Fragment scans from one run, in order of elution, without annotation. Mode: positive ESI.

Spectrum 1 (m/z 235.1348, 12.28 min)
strong (>30%): 189.8877 181.8586 209.8835 179.8632 133.1014
medium (5-30%): 106.0756 120.0491

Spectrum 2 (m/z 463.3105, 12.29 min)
strong (>30%): 463.3053 461.3596
medium (5-30%): 461.2751 460.3994 189.0900 265.1405 461.3245 149.1004 107.9698 243.1341 165.0914 193.0806 307.1517 274.1656 275.1651 123.0433 241.1582 420.3074 215.0852 390.2578 153.0413 345.2378 360.1885 158.9775 261.1448 293.1763 402.2421 421.2586

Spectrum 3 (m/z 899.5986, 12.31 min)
strong (>30%): 832.6077 831.6110 362.9254 420.8819 226.9565 522.5952 833.6169 226.9223 253.1600 539.3453 411.1847 139.1149 309.1354 235.1389 273.1449 352.8865 477.2510 846.0009 167.2121 200.1268 430.9501 517.0293 364.1844 452.4741 522.4151 353.1371 491.3241 557.2264

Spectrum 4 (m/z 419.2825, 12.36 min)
strong (>30%): 293.1376 417.2552 417.3032 249.1156 417.2136 417.3567 263.2228 416.2352 331.2941 336.2137 253.1337 123.0414 112.9559 362.1841 163.0401 318.1396 360.2625 118.0550 166.0809 199.1080 265.1671 377.1378 358.1313 403.2829 292.2319 297.2719 361.1924
medium (5-30%): 171.0629

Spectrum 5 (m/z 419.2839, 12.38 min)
strong (>30%): 419.2795 417.2962
medium (5-30%): 216.9325 417.3669 318.9737 361.2387 364.1973 368.1850 174.0324 238.1280 301.1373 307.1941 193.0876 401.2621 279.1260 292.2958 149.0922 111.0033 137.0583 219.1072 263.1286 401.1704 265.1859 287.1264 289.2313 319.1123 360.2843 180.9821

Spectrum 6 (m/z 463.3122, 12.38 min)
strong (>30%): 249.1433 389.2493 139.0741 373.3394 165.0843 123.1228 156.0788 323.1390 263.1637 200.1171 207.1289 215.0867 317.2875 399.2791 185.1154 204.0895 279.1559 121.1017 137.0652 404.2698 405.2187 111.1103 179.1261 309.1667 460.4227 158.9639 279.1194 303.2374

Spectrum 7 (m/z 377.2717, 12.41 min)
strong (>30%): 375.2530 377.2663 317.2138 317.1677 233.0742 237.1099 250.8873 261.7524 287.7007 375.2288 139.0744 305.1299 237.1406 375.1850
medium (5-30%): 275.1342 375.2350 375.3087 165.0949 190.9892 255.0563 231.1321 249.1093 250.1187 261.1378 198.9003 359.1527 219.1077 264.1633

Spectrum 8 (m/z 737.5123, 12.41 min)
strong (>30%): 226.9512 735.5022 395.1270 258.0785 315.1915 523.5856 409.2740 533.0799 733.5707 158.9686 295.0832 680.8993 179.0705 458.3974 603.6354 154.0567 328.8859 491.4254 166.1682 252.1688 305.1404 399.2482 430.9097 601.3394 165.1665 210.0383 502.8611 567.9022

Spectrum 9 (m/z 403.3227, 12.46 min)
strong (>30%): 331.2098 345.2688 327.1452 401.2668 401.2991 276.1688 347.1637 287.1476 291.1139 188.9841 151.0807 295.1348 299.2005 317.1716 359.3003 207.1296 256.1544 343.2216 259.0581 226.9578 237.1041 293.1789 307.1919 308.1590 348.2646 315.1862 336.1885 281.0323

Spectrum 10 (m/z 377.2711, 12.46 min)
strong (>30%): 375.2466 359.2588 375.2128 375.1884 319.1952 249.1064 263.1553 317.1432 193.0800 293.1823 307.1884 333.2260 165.1488 330.1616 163.1115 279.1237 292.1506 291.2328 287.2286 375.3277 169.0801 208.0989 214.0671 317.2123 219.8421 289.2052 375.1388 308.1660

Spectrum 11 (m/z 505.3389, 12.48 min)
strong (>30%): 505.3359 503.2827 503.4165 503.3897 503.3169 503.4635
medium (5-30%): 284.2926 437.2386 291.1561 502.8074 371.1653 217.1353 311.2583 255.0848 333.2761 182.9855 277.1848 81.8931 213.1185 243.9437 137.0554 219.1047 320.1983 192.0413 323.1790 237.1038 374.2984 205.1576

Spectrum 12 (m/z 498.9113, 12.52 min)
strong (>30%): 158.9645 496.5500 226.9531
medium (5-30%): 172.1164 495.5552 496.3362 478.5454 496.8259 495.5790 177.0895 275.1214 497.4094 161.0869 497.3301 295.1520 120.0814 123.0858 123.1189 258.2867 496.2853 157.1354 179.1028 245.2733 327.2281 468.3030 90.9781 497.3650 90.9507

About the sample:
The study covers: Acropora, Porites
MS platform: maXis
Study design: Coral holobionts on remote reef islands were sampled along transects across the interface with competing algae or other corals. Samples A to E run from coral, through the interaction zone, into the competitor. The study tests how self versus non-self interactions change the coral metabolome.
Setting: Flint island
Method: maXis qTOF positive mode
Transect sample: C
Extract: 70% methanol
Material: coral or algae tissue disc
Dataset: Southern Line Islands Coral Interactions metabolome
